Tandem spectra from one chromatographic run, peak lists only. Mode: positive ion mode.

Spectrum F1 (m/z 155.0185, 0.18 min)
- 93.011; 0.04
- 95.022; 0.25
- 109.032; 1.00
- 110.036; 0.23
- 111.045; 0.07
- 137.012; 0.06

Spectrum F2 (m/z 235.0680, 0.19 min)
- 109.018; 0.08
- 118.039; 1.00
- 119.038; 0.11
- 132.034; 0.10
- 140.011; 0.13
- 148.959; 0.08
- 173.976; 0.09
- 177.960; 0.09
- 201.962; 0.08
- 218.839; 0.09

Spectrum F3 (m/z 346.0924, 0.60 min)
- 105.072; 0.13
- 122.097; 0.13
- 136.064; 0.22
- 147.092; 0.14
- 162.101; 0.11
- 164.119; 1.00
- 165.123; 0.12
- 198.084; 0.07
- 228.111; 0.08
- 290.149; 0.20

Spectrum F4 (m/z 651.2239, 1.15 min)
- 100.113; 0.18
- 191.059; 0.19
- 289.125; 0.12
- 334.999; 0.12
- 337.105; 1.00
- 339.174; 0.15
- 349.190; 0.19
- 453.079; 0.15
- 490.061; 0.12
- 527.882; 0.17

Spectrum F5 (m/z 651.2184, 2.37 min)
- 145.118; 0.14
- 199.093; 0.14
- 234.079; 0.14
- 254.832; 0.12
- 337.104; 1.00
- 338.081; 0.13
- 338.105; 0.17
- 339.138; 0.14
- 340.145; 0.12
- 611.996; 0.14

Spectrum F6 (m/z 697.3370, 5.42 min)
- 195.038; 0.06
- 259.220; 0.07
- 335.184; 0.08
- 337.102; 0.13
- 361.204; 0.14
- 363.219; 0.07
- 421.134; 0.07
- 533.279; 0.07
- 695.326; 0.76
- 697.340; 1.00

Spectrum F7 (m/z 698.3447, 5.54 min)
- 282.154; 0.31
- 315.166; 0.34
- 335.229; 0.24
- 337.103; 0.43
- 361.194; 0.26
- 363.210; 0.39
- 385.201; 0.51
- 387.211; 0.48
- 415.252; 0.34
- 698.345; 1.00

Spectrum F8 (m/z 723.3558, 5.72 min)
- 263.136; 0.10
- 329.182; 0.13
- 337.103; 0.12
- 357.214; 0.12
- 358.203; 0.10
- 359.187; 0.14
- 361.235; 0.14
- 371.215; 0.13
- 387.214; 0.22
- 723.355; 1.00

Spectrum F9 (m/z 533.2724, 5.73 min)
- 91.055; 0.06
- 140.070; 0.05
- 143.080; 0.04
- 159.121; 0.04
- 169.019; 0.04
- 219.025; 0.04
- 227.145; 0.04
- 251.019; 0.04
- 254.163; 0.04
- 533.273; 1.00

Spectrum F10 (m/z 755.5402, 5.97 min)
- 389.230; 0.32
- 389.268; 1.00
- 390.233; 0.05
- 390.270; 0.22
- 391.252; 0.07

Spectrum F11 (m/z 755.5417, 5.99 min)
- 349.199; 0.07
- 350.273; 0.04
- 371.250; 0.06
- 373.230; 0.05
- 389.230; 0.27
- 389.267; 1.00
- 390.271; 0.34
- 391.251; 0.07
- 413.229; 0.06
- 417.255; 0.06

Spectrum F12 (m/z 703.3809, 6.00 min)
- 337.104; 1.00
- 338.107; 0.15
- 359.220; 0.09
- 373.227; 0.16
- 389.231; 0.24
- 389.270; 0.34
- 390.231; 0.12
- 391.238; 0.11
- 443.191; 0.09
- 701.365; 0.30

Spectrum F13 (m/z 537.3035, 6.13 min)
- 98.988; 0.29
- 102.059; 0.19
- 104.107; 0.28
- 171.109; 0.20
- 177.057; 0.20
- 184.074; 0.27
- 258.113; 0.39
- 335.116; 0.19
- 389.227; 0.20
- 537.304; 1.00

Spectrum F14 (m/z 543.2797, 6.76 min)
- 119.089; 0.16
- 139.020; 0.18
- 147.017; 1.00
- 162.056; 0.16
- 165.029; 0.42
- 202.190; 0.16
- 227.988; 0.17
- 244.996; 0.18
- 541.327; 0.28
- 543.286; 0.17

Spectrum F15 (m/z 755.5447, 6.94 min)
- 371.258; 1.00
- 372.260; 0.25
- 373.239; 0.05
- 373.262; 0.04
- 377.264; 0.06
- 389.267; 0.76
- 390.271; 0.27
- 391.273; 0.06
- 403.285; 0.05

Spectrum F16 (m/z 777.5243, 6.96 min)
- 371.255; 0.26
- 393.238; 0.70
- 394.240; 0.41
- 395.240; 0.23
- 399.252; 0.24
- 401.269; 0.24
- 402.268; 0.27
- 403.280; 0.42
- 411.249; 1.00
- 415.247; 0.25

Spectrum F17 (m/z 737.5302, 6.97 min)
- 183.066; 0.12
- 369.212; 0.15
- 370.219; 0.11
- 371.257; 1.00
- 372.261; 0.29
- 373.264; 0.12
- 375.261; 0.14
- 389.266; 0.64
- 390.270; 0.26
- 403.278; 0.12

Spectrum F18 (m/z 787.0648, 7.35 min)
- 104.110; 0.25
- 313.270; 0.20
- 357.248; 0.15
- 399.314; 0.29
- 473.301; 0.28
- 510.389; 0.16
- 532.376; 1.00
- 533.378; 0.58
- 534.373; 0.18
- 769.674; 0.18

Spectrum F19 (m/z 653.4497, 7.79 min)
- 117.989; 0.14
- 141.126; 0.12
- 168.067; 0.11
- 203.110; 0.14
- 245.111; 0.13
- 337.108; 0.44
- 338.110; 0.14
- 347.289; 0.14
- 349.211; 1.00
- 350.212; 0.21

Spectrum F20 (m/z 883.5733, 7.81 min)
- 313.275; 0.05
- 413.292; 0.05
- 414.292; 0.05
- 445.168; 0.04
- 453.283; 1.00
- 454.285; 0.27
- 455.288; 0.12
- 456.284; 0.04
- 475.258; 0.05
- 526.339; 0.04

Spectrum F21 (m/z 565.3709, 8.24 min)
- 204.071; 0.04
- 219.055; 0.05
- 253.107; 0.32
- 254.106; 0.05
- 255.116; 0.05
- 309.130; 0.06
- 313.273; 0.05
- 423.303; 0.04
- 563.344; 0.04
- 565.371; 1.00

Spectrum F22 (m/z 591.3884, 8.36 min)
- 95.086; 0.11
- 110.067; 0.11
- 114.067; 0.12
- 159.081; 0.12
- 181.087; 0.13
- 313.280; 0.20
- 327.100; 0.11
- 391.275; 0.11
- 439.332; 0.12
- 591.389; 1.00

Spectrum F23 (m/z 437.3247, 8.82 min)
- 111.087; 0.13
- 133.103; 0.12
- 144.057; 0.13
- 147.118; 0.14
- 180.990; 0.17
- 184.889; 0.12
- 211.010; 0.13
- 243.177; 0.21
- 351.169; 0.13
- 437.325; 1.00

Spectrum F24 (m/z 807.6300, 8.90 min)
- 112.122; 0.07
- 288.155; 0.07
- 313.321; 0.07
- 393.299; 0.17
- 394.306; 0.08
- 415.286; 0.07
- 435.309; 0.07
- 437.325; 1.00
- 438.326; 0.30
- 441.322; 0.10

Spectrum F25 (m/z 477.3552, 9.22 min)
- 82.944; 0.11
- 143.093; 0.15
- 160.030; 0.12
- 184.896; 0.14
- 243.137; 0.12
- 243.183; 0.11
- 355.436; 0.13
- 406.449; 0.11
- 415.281; 0.12
- 477.356; 1.00

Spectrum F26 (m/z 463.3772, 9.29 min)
- 91.053; 0.60
- 99.044; 0.54
- 105.072; 0.83
- 107.050; 0.62
- 139.074; 0.57
- 242.285; 0.74
- 333.099; 0.57
- 384.071; 0.54
- 407.285; 1.00
- 441.448; 0.57

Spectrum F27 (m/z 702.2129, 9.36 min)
- 223.062; 0.85
- 239.100; 0.24
- 297.085; 0.26
- 299.063; 0.31
- 349.272; 0.27
- 355.070; 1.00
- 357.067; 0.46
- 359.027; 0.52
- 429.091; 0.28
- 504.107; 0.31

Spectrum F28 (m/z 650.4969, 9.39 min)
- 148.130; 0.16
- 219.119; 0.15
- 219.149; 0.15
- 228.117; 0.15
- 291.166; 0.15
- 313.177; 0.22
- 337.104; 1.00
- 338.111; 0.40
- 343.202; 0.16
- 423.348; 0.16

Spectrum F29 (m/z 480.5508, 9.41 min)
- 107.086; 0.10
- 155.085; 0.13
- 159.081; 0.12
- 219.111; 0.10
- 249.893; 0.09
- 256.300; 0.09
- 337.102; 0.19
- 338.112; 0.13
- 441.302; 0.10
- 480.550; 1.00

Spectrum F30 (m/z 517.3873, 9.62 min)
- 109.105; 0.16
- 121.101; 0.14
- 133.094; 0.13
- 146.109; 0.14
- 156.119; 0.15
- 181.089; 0.13
- 191.078; 0.14
- 265.107; 0.13
- 515.351; 0.17
- 517.387; 1.00

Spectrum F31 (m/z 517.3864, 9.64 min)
- 109.062; 0.16
- 136.083; 0.15
- 183.058; 0.17
- 196.117; 0.17
- 233.180; 0.21
- 248.127; 0.16
- 311.137; 0.15
- 413.767; 0.16
- 515.362; 0.31
- 517.388; 1.00

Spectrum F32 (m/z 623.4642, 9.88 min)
- 117.091; 0.31
- 215.149; 0.19
- 239.188; 0.19
- 270.226; 0.27
- 307.209; 0.23
- 325.219; 0.19
- 526.499; 0.23
- 606.448; 0.22
- 621.445; 0.66
- 623.467; 1.00

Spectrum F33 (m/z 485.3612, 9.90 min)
- 90.979; 0.12
- 134.022; 0.11
- 195.028; 0.12
- 216.883; 0.13
- 218.921; 0.11
- 228.111; 0.12
- 287.839; 0.11
- 351.174; 0.13
- 447.420; 0.20
- 485.362; 1.00

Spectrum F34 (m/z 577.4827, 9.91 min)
- 62.019; 0.12
- 145.064; 0.11
- 169.102; 0.11
- 175.071; 0.11
- 196.056; 0.15
- 205.130; 0.13
- 221.122; 0.12
- 427.264; 0.11
- 575.473; 0.16
- 577.484; 1.00

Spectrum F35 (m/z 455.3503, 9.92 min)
- 105.006; 0.14
- 107.084; 0.11
- 137.100; 0.11
- 179.046; 0.11
- 211.098; 0.11
- 298.110; 0.12
- 307.145; 0.10
- 343.125; 0.10
- 397.133; 0.10
- 455.349; 1.00

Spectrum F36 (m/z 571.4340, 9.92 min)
- 89.061; 0.13
- 131.088; 0.11
- 133.071; 0.11
- 151.116; 0.11
- 239.238; 0.11
- 259.203; 0.12
- 264.280; 0.11
- 312.292; 0.20
- 313.301; 0.16
- 571.435; 1.00

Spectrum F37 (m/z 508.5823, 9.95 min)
- 125.087; 0.16
- 147.016; 0.14
- 184.889; 0.21
- 242.848; 0.24
- 270.320; 0.18
- 271.272; 0.15
- 335.811; 0.17
- 421.216; 0.15
- 470.335; 0.15
- 508.579; 1.00

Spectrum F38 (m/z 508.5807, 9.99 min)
- 77.935; 0.19
- 113.065; 0.15
- 121.064; 0.13
- 183.214; 0.14
- 201.013; 0.14
- 207.075; 0.14
- 253.036; 0.15
- 270.320; 0.13
- 305.177; 0.15
- 508.583; 1.00

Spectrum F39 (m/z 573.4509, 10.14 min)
- 124.093; 0.18
- 161.096; 0.16
- 162.996; 0.19
- 179.101; 0.18
- 210.128; 0.10
- 263.236; 0.10
- 266.981; 0.11
- 447.045; 0.10
- 571.430; 0.20
- 573.449; 1.00

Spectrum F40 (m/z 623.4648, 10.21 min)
- 124.047; 0.08
- 236.170; 0.08
- 265.269; 0.08
- 311.147; 0.08
- 329.294; 0.09
- 485.367; 0.08
- 510.316; 0.08
- 526.491; 0.09
- 621.444; 0.12
- 623.465; 1.00

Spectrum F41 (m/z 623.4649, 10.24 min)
- 118.093; 0.08
- 135.090; 0.08
- 155.186; 0.12
- 165.119; 0.09
- 242.836; 0.09
- 264.269; 0.12
- 289.206; 0.09
- 552.421; 0.10
- 621.448; 0.17
- 623.464; 1.00

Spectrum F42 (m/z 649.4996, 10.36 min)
- 177.115; 0.15
- 190.025; 0.16
- 249.162; 0.14
- 281.133; 0.20
- 337.106; 1.00
- 338.111; 0.14
- 413.404; 0.14
- 416.193; 0.15
- 607.467; 0.16
- 649.505; 0.21

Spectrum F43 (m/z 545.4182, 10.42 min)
- 131.093; 0.10
- 148.956; 0.11
- 152.011; 0.12
- 173.101; 0.11
- 216.925; 0.18
- 245.189; 0.10
- 337.109; 0.16
- 389.168; 0.10
- 485.027; 0.11
- 545.417; 1.00

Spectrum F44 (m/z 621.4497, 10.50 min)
- 106.967; 0.09
- 175.124; 0.08
- 183.042; 0.08
- 184.890; 0.15
- 269.161; 0.08
- 301.114; 0.08
- 358.215; 0.08
- 485.367; 0.13
- 619.375; 0.14
- 621.448; 1.00

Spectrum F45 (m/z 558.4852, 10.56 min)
- 162.051; 0.10
- 176.069; 0.10
- 197.084; 0.09
- 240.130; 0.10
- 256.271; 0.09
- 257.152; 0.11
- 284.124; 0.09
- 309.221; 0.09
- 316.216; 0.11
- 558.483; 1.00

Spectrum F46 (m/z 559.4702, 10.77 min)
- 132.995; 0.12
- 135.044; 0.11
- 168.036; 0.14
- 191.015; 0.13
- 195.072; 0.12
- 195.111; 0.11
- 219.149; 0.14
- 337.105; 0.20
- 449.362; 0.18
- 559.474; 1.00

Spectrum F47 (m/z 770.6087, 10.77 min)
- 117.095; 0.18
- 132.993; 0.16
- 216.930; 0.18
- 276.273; 1.00
- 314.309; 0.18
- 410.375; 0.20
- 572.546; 0.18
- 573.535; 0.20
- 590.554; 0.20
- 635.834; 0.15

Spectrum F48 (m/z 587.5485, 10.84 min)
- 181.124; 0.12
- 199.113; 0.12
- 221.116; 0.14
- 238.037; 0.12
- 239.951; 0.12
- 269.076; 0.12
- 320.917; 0.13
- 459.321; 0.31
- 585.482; 0.13
- 587.548; 1.00

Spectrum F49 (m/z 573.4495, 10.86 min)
- 124.084; 0.14
- 145.006; 0.15
- 165.091; 0.14
- 181.084; 0.16
- 184.984; 0.14
- 195.970; 0.15
- 197.073; 0.16
- 250.117; 0.14
- 261.180; 0.14
- 573.448; 1.00

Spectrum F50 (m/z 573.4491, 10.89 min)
- 91.089; 0.05
- 95.086; 0.05
- 137.061; 0.04
- 177.083; 0.04
- 183.209; 0.04
- 188.212; 0.04
- 256.014; 0.04
- 267.121; 0.05
- 349.197; 0.06
- 573.449; 1.00

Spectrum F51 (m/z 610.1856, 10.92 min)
- 221.087; 0.13
- 239.097; 0.30
- 241.097; 0.12
- 299.061; 0.16
- 345.985; 0.12
- 355.071; 1.00
- 356.072; 0.26
- 357.073; 0.16
- 415.032; 0.14
- 607.476; 0.15

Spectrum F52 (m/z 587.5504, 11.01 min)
- 90.981; 0.16
- 132.144; 0.15
- 135.122; 0.16
- 190.024; 0.14
- 229.061; 0.15
- 292.032; 0.16
- 386.221; 0.14
- 585.429; 0.14
- 585.489; 0.38
- 587.548; 1.00

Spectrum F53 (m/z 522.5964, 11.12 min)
- 95.088; 0.11
- 109.062; 0.09
- 120.988; 0.17
- 147.931; 0.09
- 206.909; 0.09
- 207.095; 0.09
- 263.249; 0.09
- 337.105; 0.11
- 403.321; 0.09
- 522.598; 1.00

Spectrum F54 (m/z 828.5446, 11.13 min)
- 109.078; 0.11
- 124.088; 0.11
- 164.121; 0.17
- 165.115; 0.34
- 166.100; 1.00
- 167.105; 0.13
- 186.123; 0.13
- 226.960; 0.17
- 254.819; 0.12
- 587.000; 0.12

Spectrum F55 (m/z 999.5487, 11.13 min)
- 328.234; 0.10
- 330.933; 0.11
- 337.107; 1.00
- 338.109; 0.46
- 363.952; 0.13
- 422.886; 0.12
- 430.919; 0.11
- 608.838; 0.10
- 681.744; 0.10
- 686.422; 0.13

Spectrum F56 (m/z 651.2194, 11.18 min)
- 105.008; 0.13
- 123.048; 0.14
- 182.043; 0.14
- 269.129; 0.13
- 325.309; 0.13
- 337.105; 1.00
- 337.167; 0.14
- 395.218; 0.14
- 469.137; 0.15
- 647.540; 0.14

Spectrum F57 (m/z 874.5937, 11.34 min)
- 109.099; 0.19
- 148.086; 0.15
- 265.039; 0.15
- 597.075; 0.16
- 644.428; 0.15
- 806.457; 0.18
- 806.607; 0.48
- 807.615; 1.00
- 828.591; 0.14
- 871.501; 0.14

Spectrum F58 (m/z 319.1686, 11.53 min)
- 175.124; 0.15
- 213.116; 0.18
- 214.124; 0.13
- 215.116; 0.13
- 236.102; 0.16
- 238.094; 0.13
- 239.090; 0.14
- 242.839; 0.17
- 263.152; 0.14
- 319.166; 1.00

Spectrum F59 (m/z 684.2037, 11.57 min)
- 149.049; 0.45
- 167.058; 0.32
- 239.095; 0.49
- 240.098; 0.28
- 355.070; 0.49
- 356.068; 0.52
- 359.030; 1.00
- 360.032; 0.29
- 361.029; 0.29
- 429.088; 0.63

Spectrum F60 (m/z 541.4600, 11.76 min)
- 81.072; 0.05
- 95.012; 0.04
- 137.133; 0.04
- 160.982; 0.04
- 162.998; 0.06
- 168.983; 0.04
- 190.024; 0.05
- 208.891; 0.07
- 388.843; 0.04
- 541.460; 1.00

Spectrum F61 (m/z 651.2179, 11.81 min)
- 82.957; 0.17
- 90.981; 0.17
- 122.066; 0.16
- 137.061; 0.16
- 218.170; 0.15
- 337.109; 1.00
- 338.109; 0.33
- 390.994; 0.16
- 391.139; 0.15
- 649.464; 0.16

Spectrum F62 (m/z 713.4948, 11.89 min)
- 158.963; 0.18
- 162.053; 0.12
- 288.942; 0.15
- 301.211; 1.00
- 328.014; 0.11
- 371.231; 0.11
- 375.247; 0.19
- 571.510; 0.13
- 711.538; 0.11
- 713.485; 0.13

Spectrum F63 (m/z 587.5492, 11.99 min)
- 85.068; 0.18
- 123.947; 0.14
- 165.923; 0.14
- 237.997; 0.14
- 268.970; 0.15
- 331.270; 0.27
- 340.003; 0.14
- 459.327; 0.21
- 533.433; 0.15
- 587.547; 1.00

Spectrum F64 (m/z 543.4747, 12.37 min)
- 110.071; 0.15
- 151.079; 0.14
- 176.067; 0.15
- 181.084; 0.15
- 216.922; 0.34
- 337.108; 0.22
- 511.317; 0.14
- 541.441; 0.17
- 541.557; 0.14
- 543.477; 1.00

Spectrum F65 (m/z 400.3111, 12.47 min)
- 125.091; 0.36
- 146.093; 0.35
- 147.120; 0.36
- 153.165; 0.35
- 162.999; 0.54
- 218.925; 0.34
- 243.078; 0.36
- 311.304; 0.36
- 397.296; 0.38
- 400.314; 1.00

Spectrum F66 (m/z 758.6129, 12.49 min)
- 216.925; 0.34
- 371.163; 0.16
- 435.309; 0.37
- 436.313; 0.18
- 551.508; 1.00
- 552.513; 0.57
- 591.501; 0.20
- 617.509; 0.20
- 618.521; 0.21
- 643.521; 0.19

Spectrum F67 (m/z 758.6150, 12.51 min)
- 195.061; 0.10
- 286.929; 0.10
- 313.276; 0.10
- 434.393; 0.10
- 435.311; 0.33
- 436.307; 0.17
- 446.243; 0.11
- 551.506; 1.00
- 552.507; 0.28
- 553.514; 0.14

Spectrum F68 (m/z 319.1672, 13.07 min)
- 212.107; 0.20
- 213.115; 0.34
- 236.107; 0.17
- 237.115; 0.37
- 238.111; 0.11
- 249.115; 0.15
- 261.110; 0.23
- 262.120; 0.13
- 278.145; 0.13
- 319.167; 1.00

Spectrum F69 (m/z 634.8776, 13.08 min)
- 83.091; 0.15
- 158.965; 0.52
- 177.960; 0.14
- 216.923; 0.15
- 226.952; 1.00
- 230.042; 0.15
- 243.941; 0.15
- 362.932; 0.21
- 371.170; 0.26
- 390.172; 0.13

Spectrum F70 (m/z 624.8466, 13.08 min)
- 80.948; 0.26
- 90.977; 0.23
- 151.108; 0.19
- 158.965; 0.36
- 171.010; 0.17
- 216.922; 0.47
- 218.922; 0.71
- 226.950; 1.00
- 264.269; 0.22
- 352.896; 0.17

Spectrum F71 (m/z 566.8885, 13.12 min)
- 89.067; 0.12
- 90.978; 0.23
- 158.964; 0.42
- 160.977; 0.13
- 173.077; 0.12
- 226.955; 1.00
- 337.101; 0.14
- 368.177; 0.12
- 371.164; 0.19
- 442.237; 0.17

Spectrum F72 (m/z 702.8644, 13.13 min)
- 158.969; 0.42
- 165.124; 0.13
- 216.924; 0.20
- 226.951; 1.00
- 261.112; 0.13
- 294.938; 0.22
- 330.174; 0.13
- 362.926; 0.31
- 430.913; 0.15
- 577.751; 0.11

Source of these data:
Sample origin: Porites
MS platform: maXis
Study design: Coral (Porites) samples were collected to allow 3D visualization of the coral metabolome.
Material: coral tissue
Project: 3D Coral Metabolomics
Keywords: coral
Accession: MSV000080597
